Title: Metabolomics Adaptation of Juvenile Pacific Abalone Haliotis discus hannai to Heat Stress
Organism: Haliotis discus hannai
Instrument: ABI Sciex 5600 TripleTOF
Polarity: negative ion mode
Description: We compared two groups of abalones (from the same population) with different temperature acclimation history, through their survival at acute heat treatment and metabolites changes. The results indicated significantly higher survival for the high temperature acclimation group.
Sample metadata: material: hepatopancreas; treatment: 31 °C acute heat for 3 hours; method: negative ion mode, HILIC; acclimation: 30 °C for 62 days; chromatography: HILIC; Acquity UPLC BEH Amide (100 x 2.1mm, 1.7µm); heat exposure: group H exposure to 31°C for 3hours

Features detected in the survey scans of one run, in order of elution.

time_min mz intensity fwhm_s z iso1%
0.26 316.039 6.2e2 3 - -
0.26 209.140 6.0e2 1 - -
0.26 140.004 4.6e2 2 - -
0.26 476.329 3.1e2 3 - -
0.26 423.440 1.9e2 2 - -
0.26 368.853 1.8e2 2 - -
0.26 224.479 1.6e2 2 - -
0.27 262.884 5.5e2 5 - -
0.27 339.345 3.8e2 2 - -
0.27 346.988 3.8e2 2 - -
0.27 348.223 3.4e2 4 - -
0.27 118.045 3.4e2 2 - -
0.27 278.026 3.1e2 3 - -
0.27 366.183 3.0e2 4 - -
0.27 425.142 2.9e2 2 - -
0.27 320.208 2.6e2 3 - -
0.27 314.942 2.6e2 3 - -
0.27 322.228 2.1e2 3 - -
0.27 283.887 1.9e2 2 - -
0.27 151.004 7.6e2 8 - -
0.27 207.961 3.6e2 2 - -
0.27 76.741 3.3e2 8 - -
0.27 513.349 2.6e2 2 - -
0.27 320.858 2.6e2 5 - -
0.27 347.878 2.6e2 2 - -
0.27 282.404 1.4e2 2 - -
0.27 279.246 1.1e3 14 - -
0.27 277.143 7.2e2 2 - -
0.27 162.947 5.2e2 13 - -
0.27 490.332 5.2e2 6 - -
0.27 428.892 4.6e2 3 - -
0.27 365.285 4.5e2 8 - -
0.27 249.161 4.3e2 4 - -
0.27 218.998 4.0e2 4 - -
0.27 278.021 3.1e2 4 - -
0.27 247.181 2.9e2 4 - -
0.27 318.923 2.6e2 3 - -
0.27 182.064 2.1e2 2 - -
0.27 533.276 1.4e2 3 - -
0.28 248.592 6.7e2 2 - -
0.28 205.170 6.2e2 1 - -
0.28 416.860 3.7e2 3 - -
0.28 403.238 3.6e2 5 - -
0.28 477.329 3.4e2 4 - -
0.28 368.227 2.6e2 5 - -
0.28 276.047 2.6e2 2 - -
0.28 425.387 2.4e2 2 - -
0.28 386.283 2.3e2 4 - -
0.28 495.169 2.2e2 3 - -
0.28 562.832 2.2e2 2 - -
0.28 306.173 1.3e3 18 1 29
0.28 299.166 6.4e2 2 - -
0.28 243.146 6.1e2 5 - -
0.28 199.016 5.0e2 3 - -
0.28 266.050 5.0e2 2 - -
0.28 338.257 4.8e2 2 - -
0.28 177.913 4.8e2 8 - -
0.28 235.146 4.6e2 3 - -
0.28 378.174 4.5e2 3 - -
0.28 401.917 4.2e2 6 - -
0.28 186.087 4.0e2 3 - -
0.28 476.334 3.1e2 3 - -
0.28 168.037 3.1e2 3 - -
0.28 307.280 1.6e2 1 - -
0.29 239.140 8.7e2 3 - -
0.29 310.892 8.2e2 16 - -
0.29 178.992 5.9e2 2 - -
0.29 417.230 5.0e2 4 - -
0.29 424.194 4.6e2 3 - -
0.29 330.217 4.0e2 2 - -
0.29 516.352 3.7e2 4 - -
0.29 321.077 3.7e2 4 - -
0.29 392.310 3.5e2 1 - -
0.29 245.162 3.2e2 3 - -
0.29 352.241 2.9e2 2 - -
0.29 320.849 2.2e2 2 - -
0.29 184.107 2.1e2 2 - -
0.29 363.998 1.7e2 3 - -
0.29 489.326 1.3e3 17 - -
0.29 251.159 9.9e2 5 - -
0.29 212.086 9.1e2 8 - -
0.29 299.039 7.6e2 2 - -
0.29 262.155 5.8e2 2 - -
0.29 379.268 5.0e2 4 - -
0.29 237.119 4.6e2 2 - -
0.29 300.043 4.0e2 4 - -
0.29 103.045 3.9e2 5 - -
0.29 395.408 3.9e2 4 - -
0.29 130.093 3.7e2 4 - -
0.29 109.947 3.4e2 3 - -
0.29 148.047 3.2e2 1 - -
0.29 289.914 3.0e2 4 - -
0.29 373.896 2.4e2 2 - -
0.29 303.031 2.3e2 3 - -
0.29 367.266 2.2e2 2 - -
0.29 230.167 6.8e2 2 - -
0.29 116.040 4.0e2 2 - -
0.29 162.004 3.7e2 10 - -
0.29 342.216 3.6e2 2 - -
0.29 339.946 2.5e2 2 - -
